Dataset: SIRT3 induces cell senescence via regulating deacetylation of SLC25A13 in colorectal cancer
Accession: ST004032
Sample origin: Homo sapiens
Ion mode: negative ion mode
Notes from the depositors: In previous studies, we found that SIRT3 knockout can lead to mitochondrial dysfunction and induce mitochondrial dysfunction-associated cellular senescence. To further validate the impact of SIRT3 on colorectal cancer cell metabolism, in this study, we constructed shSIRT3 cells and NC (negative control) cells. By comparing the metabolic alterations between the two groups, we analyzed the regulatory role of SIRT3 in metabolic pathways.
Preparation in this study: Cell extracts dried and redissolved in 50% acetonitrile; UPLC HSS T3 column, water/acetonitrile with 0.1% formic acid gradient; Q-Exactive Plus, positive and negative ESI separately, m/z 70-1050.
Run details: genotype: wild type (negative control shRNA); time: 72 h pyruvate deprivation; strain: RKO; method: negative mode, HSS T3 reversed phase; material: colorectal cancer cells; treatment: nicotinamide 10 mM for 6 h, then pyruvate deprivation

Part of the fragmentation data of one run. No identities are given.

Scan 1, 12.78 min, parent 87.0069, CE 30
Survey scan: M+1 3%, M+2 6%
BEGIN PEAKS
(87.007,100)
(59.012,3)
(81.979,2)
END PEAKS

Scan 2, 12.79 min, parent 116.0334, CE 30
BEGIN PEAKS
(99.924,100)
(73.028,10)
(100.924,8)
END PEAKS

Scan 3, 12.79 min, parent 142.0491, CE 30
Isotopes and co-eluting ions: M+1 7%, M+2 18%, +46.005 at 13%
BEGIN PEAKS
(142.049,100)
(113.924,38)
(116.023,32)
(99.043,24)
(78.917,14)
(69.907,13)
(69.911,10)
(59.012,6)
(115.028,6)
END PEAKS

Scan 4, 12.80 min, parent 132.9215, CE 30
BEGIN PEAKS
(115.919,100)
(107.034,15)
(116.919,13)
(132.922,8)
(65.013,7)
(100.932,5)
(92.024,5)
END PEAKS

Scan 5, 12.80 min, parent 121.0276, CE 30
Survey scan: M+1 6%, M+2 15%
BEGIN PEAKS
(121.028,100)
(94.028,16)
(79.028,2)
(108.020,1)
(66.033,1)
(67.028,1)
(65.997,1)
(93.033,1)
END PEAKS

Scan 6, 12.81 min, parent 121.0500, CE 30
BEGIN PEAKS
(94.028,100)
(121.050,61)
(67.028,11)
(108.020,10)
(65.997,9)
(79.028,8)
(93.033,8)
(95.023,4)
END PEAKS

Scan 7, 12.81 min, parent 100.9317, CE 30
BEGIN PEAKS
(100.932,100)
(73.028,1)
(58.028,1)
(57.033,1)
(59.012,1)
END PEAKS

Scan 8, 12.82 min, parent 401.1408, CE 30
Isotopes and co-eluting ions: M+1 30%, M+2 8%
BEGIN PEAKS
(99.924,100)
(116.927,55)
(115.919,52)
(401.141,33)
(100.932,12)
(100.924,7)
(397.109,5)
END PEAKS

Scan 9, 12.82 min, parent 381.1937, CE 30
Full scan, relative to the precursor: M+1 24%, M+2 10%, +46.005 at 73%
BEGIN PEAKS
(363.183,100)
(364.185,23)
(233.102,12)
(337.131,9)
END PEAKS

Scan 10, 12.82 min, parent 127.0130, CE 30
BEGIN PEAKS
(127.013,100)
(82.028,43)
(84.043,18)
(105.920,6)
(62.890,5)
(71.034,5)
(83.012,4)
(124.134,4)
(74.995,4)
END PEAKS

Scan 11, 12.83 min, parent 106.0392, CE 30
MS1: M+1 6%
BEGIN PEAKS
(106.039,100)
(65.013,18)
(64.017,10)
END PEAKS

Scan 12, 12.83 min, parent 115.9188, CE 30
BEGIN PEAKS
(115.919,100)
(99.924,19)
(100.924,2)
(73.028,1)
END PEAKS
